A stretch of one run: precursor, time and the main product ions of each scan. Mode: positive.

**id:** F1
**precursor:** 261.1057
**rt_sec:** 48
M/Z;I
261.1085;100
259.1128;5
244.0022;7
243.1287;18
237.9418;6
222.9892;8
216.1071;7
214.9312;6
212.0390;5
205.0309;8
197.1317;18
179.0978;7
175.0182;6
157.0156;8
132.1166;10
105.0273;7
95.0550;8

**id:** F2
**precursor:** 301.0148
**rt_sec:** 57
M/Z;I
299.1508;5
267.0524;6
265.0786;5
254.9113;4
238.0763;7
225.0150;6
223.0545;29
222.0599;10
222.0115;7
221.0601;100
207.0659;5
193.0497;5
188.9846;5
187.0915;9
186.0881;25
185.0794;10
183.0988;7
182.1586;4

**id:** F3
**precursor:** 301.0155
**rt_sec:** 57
M/Z;I
301.0165;23
299.1762;7
299.1465;5
285.0984;5
269.0465;6
259.9975;5
253.1833;5
223.0571;23
222.0564;5
221.0572;100
187.0894;6
186.0869;36
185.0787;13
184.0773;9

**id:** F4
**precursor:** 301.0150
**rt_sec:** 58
M/Z;I
301.0117;5
223.0537;12
222.0601;13
221.0583;100
219.0455;5
186.0921;18
185.0810;4
169.0144;5

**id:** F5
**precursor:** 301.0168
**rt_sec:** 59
M/Z;I
301.0148;9
285.2918;4
223.0547;28
222.0633;22
221.0580;100
204.0318;5
186.0892;19
185.0819;11
158.0863;5
157.0760;6
120.0839;5

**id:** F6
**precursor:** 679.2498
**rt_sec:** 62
M/Z;I
604.2996;5
591.8876;8
557.9868;7
556.0842;6
539.9701;5
537.4932;6
512.5109;7
509.3023;4
493.3311;7
480.9355;5
479.9092;6
471.7980;5
398.8143;6
368.1415;5
367.1432;7
366.1406;18
365.1366;100
338.1143;11
337.1060;59
329.9942;5
244.1025;7
157.0816;5

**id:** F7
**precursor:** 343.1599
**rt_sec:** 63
M/Z;I
323.0709;12
302.0232;5
290.0708;5
288.0887;8
247.0875;4
246.9841;11
226.1503;6
219.0494;5
164.0796;18
163.0726;100
105.0288;25

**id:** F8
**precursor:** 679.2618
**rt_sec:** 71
M/Z;I
661.1328;4
624.9980;4
623.1763;5
499.0997;4
468.8045;6
413.9507;5
367.1485;7
366.1396;23
365.1377;100
348.0191;5
344.9817;4
338.1098;14
337.1027;50
283.1056;5

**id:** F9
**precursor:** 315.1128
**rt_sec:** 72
M/Z;I
150.0610;17
149.0573;100
105.0284;11

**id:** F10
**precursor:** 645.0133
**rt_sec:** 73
M/Z;I
645.0137;100
572.8724;15
571.1367;16
545.0715;15
536.9218;14
531.0194;25
525.4875;22
523.8800;25
515.5449;29
483.9902;18
473.0336;19
406.9028;19
365.1351;16
337.1066;57
334.0927;17
332.1390;15
329.0864;13
327.2495;13
316.1263;13
315.1253;16
224.1100;24
149.0592;24

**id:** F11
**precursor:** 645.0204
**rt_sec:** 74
M/Z;I
645.0138;100
604.9792;29
596.9306;38
524.0590;38
510.7968;26
500.9382;26
476.0354;23
462.1239;39
447.0862;26
429.0631;26
396.8471;25
389.4048;48
379.1652;25
337.1096;75
336.1899;30
334.0882;39
315.1215;30
224.0493;29
149.0549;64

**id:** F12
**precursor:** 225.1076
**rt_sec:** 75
M/Z;I
225.1106;100
214.9231;6
206.0796;8
192.0540;4
185.9875;6
185.0814;5
184.9636;7
183.0659;5
178.0723;6
175.0107;6
173.0699;6
168.0223;4
159.0286;4
111.1148;4
101.0153;5
99.0374;6

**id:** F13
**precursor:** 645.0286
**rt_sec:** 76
M/Z;I
641.4921;36
555.1803;32
554.0416;39
545.9852;54
534.9671;47
529.0610;39
500.7075;32
476.9807;32
476.1367;47
469.8912;44
402.9445;36
398.8104;42
393.9903;41
381.0186;41
347.0129;32
338.1116;37
337.1032;100
335.1033;34
318.0422;54
251.1651;49
195.0938;34
173.9529;37

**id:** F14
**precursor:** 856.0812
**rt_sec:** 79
M/Z;I
840.7928;6
758.8464;6
701.5756;5
690.9785;8
674.4470;5
668.9177;8
664.5004;8
645.0284;7
644.0067;65
633.9919;7
622.0198;7
585.4622;8
568.8396;9
538.8794;8
499.5172;7
334.0988;7
327.0541;5
236.0635;16
235.0576;100
234.0884;5
233.0765;37
207.0608;6

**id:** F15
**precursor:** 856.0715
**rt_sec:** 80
M/Z;I
849.9546;4
764.3270;4
719.7351;4
650.0316;4
648.0073;5
644.0106;59
620.9680;4
590.1390;5
571.3702;5
459.0828;4
359.0017;5
352.9974;4
325.1250;4
236.0660;6
235.0580;100
233.0839;21
232.0492;4
231.1730;6
211.0957;4
188.0517;5

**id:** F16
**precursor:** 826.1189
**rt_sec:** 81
M/Z;I
623.0305;19
622.0274;100
551.1030;4
522.0835;4
415.9706;5
301.2725;8
206.1017;5
205.0986;22
189.0771;5
188.0681;12

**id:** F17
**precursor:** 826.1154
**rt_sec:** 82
M/Z;I
623.0397;19
622.9968;4
622.0295;100
205.0965;17
188.0676;17

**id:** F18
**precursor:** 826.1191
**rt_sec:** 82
M/Z;I
623.0328;17
622.0248;100
205.0968;23
188.0714;11

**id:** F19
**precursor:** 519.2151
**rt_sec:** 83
M/Z;I
477.8398;5
477.6651;7
444.9315;4
428.0558;4
409.0660;5
390.9721;6
357.1266;6
342.9932;5
337.1069;27
313.9763;6
308.1538;4
301.1098;4
233.0890;5
206.0961;4
205.0968;100
191.1125;6
189.0688;8
188.0691;84
170.0549;5
147.0584;7
97.0201;5

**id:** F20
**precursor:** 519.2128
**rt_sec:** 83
M/Z;I
484.0640;8
466.9769;7
466.9100;9
448.0547;7
428.4271;9
420.9793;7
420.1611;7
418.1115;8
409.9357;8
383.9919;7
379.0040;9
337.1026;27
284.9317;8
245.1181;7
233.0775;14
207.0951;8
206.0974;7
205.0940;100
189.0759;8
188.0681;84
147.0708;8
146.0558;33

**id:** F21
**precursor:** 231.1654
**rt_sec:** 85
M/Z;I
215.0221;69
211.0322;71
197.0081;60
186.1204;97
185.1647;63
163.0716;69
160.9895;57
152.0953;89
145.0950;66
118.9352;51
106.0329;60
100.9853;100

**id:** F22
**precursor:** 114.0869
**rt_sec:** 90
M/Z;I
114.0888;100
108.9573;6
90.9401;6
79.0485;6

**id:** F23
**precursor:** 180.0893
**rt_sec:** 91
M/Z;I
180.0883;100
171.0828;81
170.9467;3
166.0745;3
162.0828;13
153.0732;6
143.1040;9
142.0194;4
139.0344;4
125.0568;3
102.9640;4
97.0167;3

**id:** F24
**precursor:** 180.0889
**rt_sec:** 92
M/Z;I
180.0885;100
173.0535;3
171.0836;70
162.0778;12
156.0303;4
151.0678;5
74.9698;4

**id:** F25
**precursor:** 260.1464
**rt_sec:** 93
M/Z;I
248.0687;7
245.1051;6
244.1076;6
239.0802;5
231.0841;8
218.9970;7
215.0928;8
215.0591;6
215.0382;6
199.1041;5
199.0673;6
188.0278;8
183.1001;5
180.0899;100
171.0858;54
168.9740;5
143.1042;43
134.9785;6
132.1035;9
126.1065;6
125.0941;12
86.0944;11

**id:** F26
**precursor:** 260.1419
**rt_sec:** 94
M/Z;I
243.0309;21
242.1264;11
241.0210;14
239.0633;11
235.1135;14
217.0709;11
215.0443;14
205.0282;11
199.1189;10
186.9920;14
183.9702;11
181.1025;11
180.0862;100
171.0807;64
144.9579;11
143.1055;61
132.0980;28
126.0940;12
125.0955;9
117.9625;11
86.0719;13
84.0297;13

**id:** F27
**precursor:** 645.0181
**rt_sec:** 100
M/Z;I
645.0142;100
549.1498;48
535.4265;32
515.3094;36
487.4678;47
484.0456;30
475.0729;33
464.3585;38
461.0923;33
449.8933;44
435.5108;45
421.6842;33
407.1659;33
397.9966;39
365.1281;59
349.0021;38
332.1560;36
329.1120;32
315.1190;32
288.9399;38
283.0329;65
201.0271;44

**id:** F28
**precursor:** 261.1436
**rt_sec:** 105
M/Z;I
257.0418;4
245.1215;6
244.1211;19
244.0794;5
236.9846;8
223.0493;12
215.0553;8
206.0931;4
199.1175;6
198.1124;13
190.1254;5
177.0197;5
175.0310;5
169.0869;5
142.0440;7
139.0729;6
132.0992;100
130.0476;8
127.0342;6
123.0406;7
86.0902;20

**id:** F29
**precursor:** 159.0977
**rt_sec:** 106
M/Z;I
159.0974;16
156.1005;6
156.0595;7
153.0309;4
143.0108;4
142.0986;7
141.0875;100
141.0258;5
139.0470;5
138.0489;5
128.9457;18
124.9973;10
107.9442;7
106.9846;6
98.0638;6
97.0576;12

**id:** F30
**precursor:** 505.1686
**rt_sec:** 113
M/Z;I
505.1669;100
503.3031;4
499.1368;6
492.2562;7
486.1950;8
481.3697;6
462.9953;6
449.8134;4
414.9746;7
392.8618;4
378.9801;5
365.1463;4
350.1100;6
347.0313;7
338.1177;6
337.1054;21
319.0742;6
283.0277;9
256.1497;8
202.0468;4
175.0327;7

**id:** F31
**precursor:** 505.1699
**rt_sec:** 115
M/Z;I
505.1709;100
500.0806;5
486.6855;7
430.0571;7
413.1563;6
404.2056;6
398.0939;5
391.1957;6
362.9743;8
354.0791;5
346.0185;8
342.0867;7
337.1106;16
293.9904;8
287.0594;7
274.1211;6
265.0167;7
244.1369;5
235.0852;6
183.1092;6
176.0042;6
137.0558;6

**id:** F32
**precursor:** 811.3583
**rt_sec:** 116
M/Z;I
811.3593;100
709.1693;6
665.2869;20
649.0214;7
619.9754;8
596.0043;8
573.7314;7
573.1132;12
552.9767;6
544.6593;6
536.2486;7
520.9472;7
520.5665;6
514.2240;7
498.0679;7
451.5293;15
428.0172;7
413.1708;7
385.1424;8
352.9843;8
110.0677;6
95.0785;8

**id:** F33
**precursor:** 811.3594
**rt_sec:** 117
M/Z;I
811.3574;100
795.2981;5
717.5898;5
665.2861;10
601.2880;10
593.1485;4
573.4476;4
543.4055;5
536.2742;5
530.5610;6
525.6122;5
525.0015;4
510.0909;5
509.2665;7
508.2682;5
508.2351;6
451.0511;7
413.1729;7
301.0262;5
296.8646;4
267.1165;6
263.1029;4

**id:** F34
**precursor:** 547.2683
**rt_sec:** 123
M/Z;I
547.2654;38
539.1769;6
525.7617;10
504.1854;5
442.0344;4
366.1335;6
365.1628;4
338.1113;20
337.1057;100
318.8434;4
288.0562;4
233.0763;6
230.1163;6
156.0724;5

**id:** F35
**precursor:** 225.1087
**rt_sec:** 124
M/Z;I
225.1096;100
223.0897;6
216.0194;3
209.2211;3
209.1581;5
207.1049;5
206.0840;3
193.0669;3
161.9611;4
161.9412;4
159.9650;4
126.0531;10
97.0245;3
85.0532;4

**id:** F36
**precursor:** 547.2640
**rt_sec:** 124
M/Z;I
547.2645;7
545.1987;4
525.7639;7
522.9415;6
521.2205;7
496.7303;4
450.9975;4
426.1212;4
405.1859;5
366.0270;7
338.1067;20
337.1053;100
297.0674;4
233.0780;13
231.1209;4
226.0841;5
207.0760;4
115.0845;5

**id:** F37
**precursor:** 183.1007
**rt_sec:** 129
M/Z;I
183.0986;100
172.0343;14
165.0889;52
159.9646;25
156.0719;7
155.0383;11
145.0551;9
141.9572;21
141.0845;6
138.1045;7
137.0925;19
131.9710;18
127.0691;8
125.0576;40
123.0698;11
115.9407;7
109.0964;8
97.9623;9
97.0618;6
95.0845;18
86.0541;9
85.0189;6

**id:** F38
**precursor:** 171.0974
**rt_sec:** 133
M/Z;I
171.0980;100
169.0810;4
169.0496;3
164.9832;5
159.0266;4
156.0545;6
153.0996;3
151.0686;4
148.9720;3
146.9672;5
142.0590;12
138.0470;4
128.9918;4
111.0042;3
110.0917;3
109.0931;3
109.0604;4
94.0193;3
93.0652;12

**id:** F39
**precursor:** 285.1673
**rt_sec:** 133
M/Z;I
285.1676;100
283.1526;20
275.0997;7
267.1561;19
267.1280;8
265.1407;8
259.1693;7
255.0466;9
249.9762;7
236.0184;9
206.1574;7
203.1273;7
203.0868;7
193.0019;9
191.0194;9
189.1268;14
181.0175;7
174.0191;7
167.0664;8
133.0842;8
114.0511;6
89.0551;19

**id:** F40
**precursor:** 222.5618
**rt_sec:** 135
M/Z;I
220.0605;72
219.9648;50
213.0938;37
211.0492;42
210.0458;42
207.1205;33
207.0655;100
206.1230;27
203.0235;41
195.1230;41
183.0621;34
181.0993;41
177.0175;44
175.0528;52
167.0691;31
160.0320;30
159.0649;84
153.0522;45
136.0688;42
107.0786;47
98.0273;42
93.0627;47

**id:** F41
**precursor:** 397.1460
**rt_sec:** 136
M/Z;I
397.1441;100
392.9462;4
302.0803;5
301.0760;4
267.0240;4
251.1297;4
243.1025;4
239.1276;5
235.0986;10
234.0900;6
221.1164;7
219.1109;4
217.0816;5
208.0902;4
195.0755;3
185.0417;4
169.0657;4
147.0735;5
127.0348;4
122.0595;4
107.0465;4
99.0758;6

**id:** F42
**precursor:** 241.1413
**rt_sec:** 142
M/Z;I
241.1400;100
225.0875;3
223.1098;7
222.1173;4
221.1216;3
220.0629;3
209.0712;5
205.0958;5
197.1292;16
194.0814;3
189.1562;3
187.0726;3
182.1186;3
162.0269;4
153.0852;4
145.0973;5
132.0988;15
126.0528;12
120.0812;4
86.0955;4
84.0374;4
84.0228;4

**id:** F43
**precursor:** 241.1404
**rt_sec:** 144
M/Z;I
241.1405;100
227.0851;5
223.1331;10
213.9236;6
205.0862;6
183.1100;5
181.0832;5
164.0742;7
164.0377;7
155.1069;5
149.0420;6
137.1011;5
133.0993;7
132.9576;9
127.0728;15
121.0938;8
118.0938;7
107.0502;5
105.0699;8
105.0319;6
99.0373;7
80.9934;5

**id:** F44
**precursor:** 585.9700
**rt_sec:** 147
M/Z;I
585.9716;100
584.2845;17
579.9645;11
579.6282;20
558.0278;11
535.9346;10
497.9209;9
421.9133;10
347.6728;9
343.1085;10
337.2029;12
337.1069;37
325.1170;10
313.1627;9
313.1100;16
297.1668;14
283.1463;15
272.0266;15
271.0323;73
263.1707;9
181.0478;33
156.0117;24

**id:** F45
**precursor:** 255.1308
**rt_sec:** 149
M/Z;I
255.1314;20
247.0492;6
233.0227;5
219.1401;8
210.0238;6
208.0935;4
207.0954;5
205.0934;6
202.1026;4
196.1513;4
196.1097;6
195.1319;5
195.0965;100
111.0751;4
99.0753;8
87.0396;4

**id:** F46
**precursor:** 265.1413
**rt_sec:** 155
M/Z;I
265.1387;100
263.1350;2
249.1102;20
248.1062;3
236.0699;4
231.1350;2
225.0909;2
215.0160;3
208.1028;8
208.0768;3
207.0970;35
204.1120;2
199.0700;3
189.0908;3
187.0722;3
182.0311;2
178.0945;2
170.0631;2
153.0635;2
121.0978;2
105.0281;3
89.0552;2

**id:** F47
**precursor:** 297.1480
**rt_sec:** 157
M/Z;I
286.8490;10
280.1380;22
279.1393;100
261.1277;35
251.1466;10
238.0932;12
237.0940;51
227.1138;13
223.1156;28
220.0809;10
219.0801;19
214.0570;10
211.0810;18
205.0703;12
203.1028;10
200.0663;11
197.0671;10
194.0782;9
183.0828;15
142.0951;9
121.0357;10
91.0067;9

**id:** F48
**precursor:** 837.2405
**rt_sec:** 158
M/Z;I
288.0182;5
287.0165;33
286.0247;17
285.0208;100
267.1195;7
249.1117;8
156.0077;9

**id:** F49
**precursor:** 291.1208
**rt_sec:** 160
M/Z;I
291.1181;100
285.2015;7
275.1304;7
272.1915;8
271.1584;6
269.0815;7
251.0081;12
248.1583;8
208.1175;7
204.0732;8
195.1393;6
182.0518;8
176.9995;9
175.0450;10
173.0924;7
167.1088;6
163.1098;11
161.0572;10
156.0790;10
149.0124;13
103.0329;8
97.0173;10

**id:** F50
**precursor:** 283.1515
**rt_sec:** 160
M/Z;I
283.1486;100
281.1327;8
265.1458;13
259.0863;10
225.1059;17
223.1411;7
212.0661;5
211.9440;6
207.0993;15
206.9940;6
201.0671;9
195.1011;6
167.0698;16
167.0420;6
163.0754;6
156.0086;54
137.0527;7
130.0105;6
127.0347;8
123.0385;72
97.0593;5
80.0169;7

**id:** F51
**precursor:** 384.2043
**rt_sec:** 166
M/Z;I
384.2080;100
382.1949;24
382.1537;7
371.0742;7
338.1675;5
307.1812;12
307.1528;7
305.0378;7
298.0613;7
283.0922;6
280.1783;5
265.1581;6
261.1486;6
247.0579;6
223.1304;29
211.1190;8
203.0309;9
185.1093;7
158.0673;5
155.0996;6
121.1001;7
107.0426;5

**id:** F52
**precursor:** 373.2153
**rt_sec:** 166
M/Z;I
212.1719;16
211.1682;100
194.1593;8
193.1577;34
175.1423;12
151.1449;5
149.0582;8
145.0466;5
138.1007;6
137.0903;5
135.1138;35
121.0994;6

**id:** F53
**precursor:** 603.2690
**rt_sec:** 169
M/Z;I
433.1785;8
416.1672;33
415.1644;100
291.1161;5
263.0801;15
245.0692;14
227.0573;7

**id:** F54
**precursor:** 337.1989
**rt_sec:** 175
M/Z;I
337.1981;100
335.1842;17
335.0495;5
319.1858;7
319.1545;3
317.9732;3
305.1333;3
297.0990;4
291.1474;3
290.1276;3
279.1241;4
252.1011;3
243.1210;3
239.1131;3
222.0709;3
181.0996;4
180.0813;3
180.0631;4
166.0771;4
163.0299;3
127.0738;3
107.0467;4

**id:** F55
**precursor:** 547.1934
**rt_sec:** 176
M/Z;I
338.1069;18
337.1949;5
337.1055;100
233.0779;15

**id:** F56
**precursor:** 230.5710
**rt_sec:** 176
M/Z;I
225.0604;7
216.0294;5
215.0236;46
207.0536;13
197.0117;32
181.0364;14
178.9988;28
163.0278;14
160.9902;18
151.0622;6
150.0605;17
149.0558;29
145.0142;7
106.0326;12
105.0295;100

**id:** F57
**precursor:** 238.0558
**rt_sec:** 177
M/Z;I
230.9922;7
229.0962;7
228.0798;8
222.1080;9
221.1162;19
220.9863;10
212.9961;10
196.1303;7
182.9736;13
164.9373;8
163.0715;10
155.1020;8
149.0582;27
145.0945;14
109.0926;7
107.0793;9
106.0322;12
105.0289;100
102.9379;8
97.0572;7
95.0460;7
79.0460;7

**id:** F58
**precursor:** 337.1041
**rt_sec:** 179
M/Z;I
337.1050;100
335.1837;32

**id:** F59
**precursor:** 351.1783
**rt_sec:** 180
M/Z;I
351.1786;100
349.1963;23
349.1671;16
335.1537;3
333.1544;3
319.7280;2
293.1383;20
292.1320;3
284.6866;2
278.1026;3
277.1041;6
251.1378;2
236.0963;7
235.0933;57
232.1699;3
231.1096;3
208.1408;2
207.9904;3
183.1048;5
167.9557;3
156.0821;3
121.0556;4

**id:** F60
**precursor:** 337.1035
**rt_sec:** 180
M/Z;I
337.1047;100
335.1820;40
196.0709;3

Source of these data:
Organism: Homo sapiens
Acquired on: maXis
Sample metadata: material: skin; clinical group: healthy
Dataset: DrugMetabolism
Tags: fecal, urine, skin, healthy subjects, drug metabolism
